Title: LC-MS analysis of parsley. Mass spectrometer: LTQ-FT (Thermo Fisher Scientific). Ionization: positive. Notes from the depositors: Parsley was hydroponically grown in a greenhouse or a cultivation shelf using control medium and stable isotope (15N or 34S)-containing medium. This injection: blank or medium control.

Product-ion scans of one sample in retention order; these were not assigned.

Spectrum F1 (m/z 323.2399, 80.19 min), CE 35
169.0373 150
183.1234 187
245.3036 240
247.2590 305
265.1656 159
267.0463 255
277.1930 180
287.3235 161
305.2956 999
308.3319 142

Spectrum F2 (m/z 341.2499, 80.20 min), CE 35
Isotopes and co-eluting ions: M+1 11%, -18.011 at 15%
109.0263 39
120.9496 36
135.0469 54
247.2684 47
305.3520 38
306.2340 32
323.2999 831
324.3469 999

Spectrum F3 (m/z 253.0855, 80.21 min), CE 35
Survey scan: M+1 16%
151.0771 999
152.0529 96
177.0341 64
194.9502 54
197.0679 200
211.0466 60
225.1460 288
234.2635 55
235.2581 268
238.0473 257

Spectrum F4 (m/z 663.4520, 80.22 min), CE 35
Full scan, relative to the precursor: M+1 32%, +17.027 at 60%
495.4086 48
551.3583 494
607.3937 999

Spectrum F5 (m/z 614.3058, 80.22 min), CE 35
373.8082 367
395.2120 407
553.3479 425
567.3452 595
568.2758 712
571.3336 348
572.5241 412
595.5866 838
596.3903 999
605.0731 330

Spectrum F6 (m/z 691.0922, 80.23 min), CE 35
365.1224 195
472.5030 184
533.5080 196
563.4152 264
629.3177 205
637.8084 211
655.4534 283
672.4762 999
673.4949 923
682.4633 471

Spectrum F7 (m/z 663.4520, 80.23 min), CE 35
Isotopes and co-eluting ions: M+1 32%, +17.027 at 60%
495.4524 71
496.4518 42
551.4050 478
552.3879 337
607.3986 999
608.4348 786
646.6850 43

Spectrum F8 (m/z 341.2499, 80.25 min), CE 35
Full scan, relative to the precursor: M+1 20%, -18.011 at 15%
121.0320 32
135.1127 37
247.2747 63
323.2538 999

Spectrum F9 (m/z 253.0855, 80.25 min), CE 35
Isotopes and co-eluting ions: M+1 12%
129.0348 97
150.9659 999
152.0163 74
195.2074 72
197.0717 135
211.0883 67
225.1832 152
231.8163 92
235.0554 216
238.0402 194

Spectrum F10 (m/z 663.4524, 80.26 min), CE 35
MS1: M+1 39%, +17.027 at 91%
495.3875 57
551.3400 488
607.3582 999

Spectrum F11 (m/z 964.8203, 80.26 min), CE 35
764.6074 480
880.6877 999
890.1191 511
898.5026 547
906.3625 725
926.0040 743
928.7247 923
930.0410 594
946.2540 673
947.1893 588

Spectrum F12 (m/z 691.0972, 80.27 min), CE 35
394.1428 233
459.5632 481
503.2842 274
614.8687 238
640.3109 640
647.5784 405
667.0729 453
667.7802 999
672.1456 308
673.2930 932

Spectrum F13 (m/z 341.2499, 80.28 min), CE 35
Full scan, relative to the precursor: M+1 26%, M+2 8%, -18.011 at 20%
121.1053 33
247.3133 53
323.2754 999

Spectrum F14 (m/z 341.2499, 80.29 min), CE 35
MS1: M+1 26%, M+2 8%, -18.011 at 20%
307.2403 39
325.2783 999

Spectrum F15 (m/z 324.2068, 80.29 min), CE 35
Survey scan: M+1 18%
268.1732 999

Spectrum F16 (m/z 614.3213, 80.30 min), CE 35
275.0904 309
365.2430 337
413.2230 336
453.1158 365
567.1319 296
572.6124 403
579.4470 293
590.3807 313
595.4877 999
596.5674 853

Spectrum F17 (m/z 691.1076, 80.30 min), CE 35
211.2401 229
541.9404 240
619.7051 386
629.6346 509
637.1201 445
654.7951 210
672.2451 654
672.9068 999
673.6046 386
681.6780 468

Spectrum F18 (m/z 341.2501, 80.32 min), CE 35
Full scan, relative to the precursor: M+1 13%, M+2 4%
135.1006 40
247.2542 47
305.2358 33
323.3033 999

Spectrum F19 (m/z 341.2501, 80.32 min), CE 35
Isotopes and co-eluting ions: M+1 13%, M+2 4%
325.2864 999

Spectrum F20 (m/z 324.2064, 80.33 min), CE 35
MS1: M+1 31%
268.1592 999

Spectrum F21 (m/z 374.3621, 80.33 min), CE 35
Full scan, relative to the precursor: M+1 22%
122.0791 67
312.3354 40
326.3871 999
356.4417 535
357.4433 185

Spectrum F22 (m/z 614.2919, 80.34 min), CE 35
514.0262 193
556.2982 271
567.9235 339
578.3592 211
584.8801 220
587.4535 221
591.1309 195
595.5869 999
596.2979 745
596.9120 224

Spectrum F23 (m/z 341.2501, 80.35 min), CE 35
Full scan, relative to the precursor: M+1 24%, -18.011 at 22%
307.3217 46
324.3732 149
325.2951 999

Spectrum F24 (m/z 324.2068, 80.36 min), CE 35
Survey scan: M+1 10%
268.1534 999

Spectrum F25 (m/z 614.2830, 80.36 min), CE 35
297.0809 222
411.3886 387
465.2641 211
554.5472 217
567.7838 406
578.5123 181
582.6359 206
595.0500 268
596.1758 999
596.8521 373

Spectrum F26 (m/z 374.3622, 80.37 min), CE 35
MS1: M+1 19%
118.0013 42
122.0538 116
294.3514 53
327.3986 471
338.3776 90
356.4148 999
357.4228 252

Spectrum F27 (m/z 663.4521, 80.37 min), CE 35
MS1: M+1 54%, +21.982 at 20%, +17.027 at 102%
495.4788 78
551.3711 402
552.3416 537
607.4002 939
608.4112 999
646.4467 32

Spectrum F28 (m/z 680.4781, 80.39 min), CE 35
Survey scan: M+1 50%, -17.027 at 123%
449.9315 641
522.8240 323
582.0672 610
619.6985 306
634.0855 485
645.1404 349
647.9941 484
661.5536 512
662.5096 999
663.5751 379

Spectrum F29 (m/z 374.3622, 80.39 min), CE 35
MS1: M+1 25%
118.0602 38
122.0036 126
327.4038 461
356.4370 999
357.4362 250

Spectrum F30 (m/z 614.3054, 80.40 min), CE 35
295.1329 139
411.4991 93
551.4521 103
552.2794 102
567.7565 197
568.6135 228
575.9249 150
590.8779 94
595.6083 712
596.5911 999
